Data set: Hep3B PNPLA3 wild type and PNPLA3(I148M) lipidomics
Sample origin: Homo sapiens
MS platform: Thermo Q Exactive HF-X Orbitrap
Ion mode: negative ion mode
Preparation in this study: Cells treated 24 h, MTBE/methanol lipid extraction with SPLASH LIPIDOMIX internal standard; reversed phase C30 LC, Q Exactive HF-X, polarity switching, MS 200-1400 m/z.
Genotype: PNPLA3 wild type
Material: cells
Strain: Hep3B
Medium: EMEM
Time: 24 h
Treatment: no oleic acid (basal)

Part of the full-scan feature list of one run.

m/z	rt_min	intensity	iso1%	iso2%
757.6463	17.04	5.1e4	-	-
888.7147	17.04	4.9e4	-	-
766.6173	17.05	3.0e5	48	-
771.6396	17.05	9.7e4	60	-
368.9615	17.05	9.5e4	-	-
986.6456	17.05	6.2e4	-	-
713.5377	17.05	6.0e4	-	-
218.8775	17.05	5.6e4	-	-
983.7314	17.05	5.5e4	-	-
236.1051	17.05	5.4e4	-	-
302.8310	17.05	5.2e4	-	-
536.8839	17.05	4.4e4	-	-
1007.8990	17.05	3.9e4	101	-
698.6317	17.07	1.9e5	48	-
214.4082	17.07	1.5e5	-	-
1411.9047	17.07	1.0e5	103	43
446.9058	17.07	9.4e4	-	-
473.2826	17.07	8.2e4	-	-
810.5290	17.07	6.8e4	-	-
744.5973	17.07	5.1e4	-	-
334.9971	17.07	4.9e4	-	-
248.8864	17.07	4.4e4	-	-
779.6595	17.07	4.2e4	-	-
277.1445	17.07	3.7e4	-	-
747.6159	17.08	1.8e5	-	-
953.6940	17.08	8.2e4	65	-
778.6104	17.08	8.1e4	57	-
244.9005	17.08	6.3e4	-	-
400.9091	17.08	5.8e4	-	-
1331.2166	17.08	5.2e4	-	-
227.9815	17.08	5.1e4	-	-
687.3366	17.08	4.5e4	-	-
716.6172	17.08	4.2e4	-	-
275.0763	17.10	5.7e4	-	-
1009.7468	17.10	5.2e4	-	-
868.6047	17.11	7.3e4	-	-
385.9387	17.11	4.8e4	-	-
520.9100	17.14	1.5e5	-	-
314.1122	17.17	6.0e4	-	-
248.9449	17.17	3.9e4	-	-
781.6077	17.19	1.1e5	-	-
696.6077	17.19	7.4e4	64	48
723.6265	17.19	5.4e4	-	-
736.6115	17.20	2.6e5	40	-
668.6203	17.20	2.6e5	45	13
762.6018	17.20	1.8e5	-	-
249.0339	17.20	3.9e4	-	-
872.6390	17.22	1.4e5	55	-
986.6070	17.24	7.3e4	70	-
888.6706	17.26	2.7e5	56	-
918.6186	17.26	2.6e5	65	18
1011.6404	17.26	5.7e4	-	-
914.6858	17.27	1.6e5	59	-
820.6448	17.27	9.1e4	-	-
695.6378	17.27	7.9e4	-	-
311.2228	17.27	4.1e4	-	-
1010.7515	17.27	4.0e4	-	-
876.6453	17.29	3.4e5	65	23
870.7036	17.29	9.4e4	-	-
946.7314	17.29	4.5e4	-	-
513.4513	17.29	4.3e4	-	-
269.2123	17.29	3.8e4	-	-
329.2333	17.29	3.8e4	-	-
1001.8412	17.31	1.3e5	71	51
1029.8685	17.31	1.2e5	45	-
1674.3823	17.31	9.5e4	-	-
897.6806	17.31	8.6e4	58	-
1125.8491	17.31	8.3e4	62	-
973.6708	17.31	7.8e4	-	-
868.6053	17.31	7.2e4	67	-
1075.8831	17.31	4.3e4	-	-
509.4938	17.32	2.6e5	41	8
991.9021	17.32	1.9e5	71	32
1059.8896	17.32	1.8e5	74	26
1199.6280	17.32	8.4e4	60	-
1193.6096	17.32	6.5e4	73	-
1079.6287	17.32	5.5e4	73	-
867.0843	17.32	5.5e4	-	-
1811.3576	17.32	4.1e4	-	-
1742.3681	17.32	3.7e4	90	-
780.6346	17.34	3.0e5	38	-
712.6467	17.34	2.6e5	42	-
989.6501	17.34	1.5e5	59	20
778.6379	17.34	8.7e4	-	-
214.4084	17.34	7.9e4	-	-
945.7276	17.34	6.2e4	-	-
821.6486	17.34	5.7e4	-	-
1012.6483	17.34	5.6e4	-	-
500.4385	17.34	4.8e4	-	-
816.6087	17.34	4.1e4	-	-
1063.6540	17.35	2.4e5	60	20
896.6767	17.35	1.4e5	-	-
849.6620	17.35	1.3e5	-	-
1057.6367	17.35	9.8e4	63	-
1675.3857	17.35	9.0e4	58	-
685.5055	17.35	7.4e4	-	-
917.6500	17.35	6.7e4	38	-
974.6745	17.35	5.6e4	58	-
852.3922	17.35	4.9e4	-	-
985.6368	17.35	4.6e4	-	-
230.9859	17.35	4.1e4	-	-
1208.8256	17.36	3.2e5	76	31
664.6250	17.36	2.2e5	45	-
1131.6409	17.36	1.5e5	-	-
732.6131	17.36	1.0e5	60	-
943.6530	17.36	9.1e4	71	-
1125.6228	17.36	8.0e4	73	-
911.7055	17.36	6.5e4	37	-
962.6860	17.36	4.0e4	-	-
979.6945	17.36	3.9e4	-	-
697.6104	17.38	2.4e5	54	-
634.6144	17.38	2.4e5	38	-
876.6840	17.38	6.9e4	-	-
1041.6587	17.38	5.6e4	67	-
964.7015	17.38	4.8e4	64	-
1013.7162	17.38	3.8e4	-	-
280.9829	17.39	6.8e4	-	-
1267.6150	17.39	4.8e4	-	-
1261.5949	17.39	3.7e4	-	-
826.6334	17.41	3.3e5	50	18
710.6287	17.41	1.1e5	42	-
736.6116	17.41	6.7e4	-	-
714.5407	17.41	3.7e4	-	-
794.5963	17.42	7.4e4	-	-
1132.6438	17.42	7.3e4	38	-
877.6864	17.42	3.9e4	-	-
699.6154	17.44	5.7e4	-	-
1378.1077	17.46	1.8e5	80	41
1300.0921	17.46	3.7e4	121	-
662.6100	17.47	1.0e5	43	-
862.6542	17.47	9.1e4	-	-
1290.1525	17.47	7.6e4	88	34
764.6034	17.50	5.1e4	49	-
870.7043	17.51	3.0e5	55	16
863.6579	17.51	4.7e4	-	-
678.6410	17.54	3.0e5	41	-
939.6905	17.56	5.6e4	-	-
1046.7721	17.57	4.7e4	65	-
696.6072	17.59	5.6e4	-	-
723.6269	17.60	4.8e4	51	-
248.9450	17.60	4.6e4	-	-
852.6490	17.62	2.8e5	58	21
938.6879	17.62	1.1e5	-	-
784.6228	17.63	1.1e5	36	-
814.6352	17.63	7.2e4	72	26
680.6198	17.63	4.7e4	-	-
248.9484	17.63	4.1e4	-	-
757.6470	17.63	3.9e4	-	-
710.6223	17.65	1.5e5	71	-
737.6413	17.65	1.1e5	51	-
834.6285	17.65	5.8e4	70	-
900.7164	17.65	5.0e4	60	-
674.6456	17.65	4.7e4	-	-
214.4080	17.65	4.5e4	-	-
720.6133	17.68	2.8e5	50	-
1085.7796	17.68	7.8e4	62	31
696.6423	17.69	8.9e4	-	-
682.6365	17.73	2.2e5	48	-
750.6239	17.73	2.2e5	50	10
985.7480	17.73	1.3e5	71	31
866.6649	17.73	1.1e5	59	-
719.5864	17.73	1.1e5	-	-
864.6496	17.73	7.6e4	49	-
1011.7641	17.77	2.2e5	69	27
1037.7797	17.77	1.1e5	73	-
786.6374	17.79	5.7e4	80	-
1044.8557	17.79	4.0e4	-	-
839.6175	17.81	4.5e4	-	-
721.5864	17.81	3.7e4	-	-
236.9300	17.84	1.2e5	-	-
202.9391	17.84	8.3e4	-	-
668.6132	17.84	7.7e4	-	-
1367.9009	17.84	7.0e4	70	-
206.9421	17.84	6.2e4	-	-
203.9406	17.84	5.6e4	-	-
204.9399	17.85	1.1e5	-	-
588.8977	17.85	8.2e4	-	-
878.6640	17.85	6.9e4	-	-
595.5675	17.85	5.5e4	-	-
688.9580	17.85	4.8e4	-	-
297.2435	17.85	4.3e4	-	-
792.6171	17.85	3.9e4	-	-
214.4096	17.87	1.6e5	-	-
780.6712	17.87	1.5e5	64	-
694.9721	17.87	1.5e5	-	-
1344.2722	17.87	1.4e5	107	52
1334.2427	17.87	1.3e5	115	-
689.3311	17.87	1.1e5	-	-
700.0020	17.87	1.1e5	-	-
203.0597	17.87	9.0e4	-	-
514.8930	17.87	8.0e4	-	-
332.9218	17.87	6.3e4	-	-
854.6623	17.87	5.7e4	80	-
567.5360	17.87	5.6e4	-	-
768.8004	17.87	5.5e4	-	-
756.5181	17.87	5.1e4	-	-
728.5576	17.87	5.0e4	-	-
243.1600	17.87	4.7e4	-	-
852.6489	17.88	7.9e4	-	-
288.9365	17.88	6.1e4	-	-
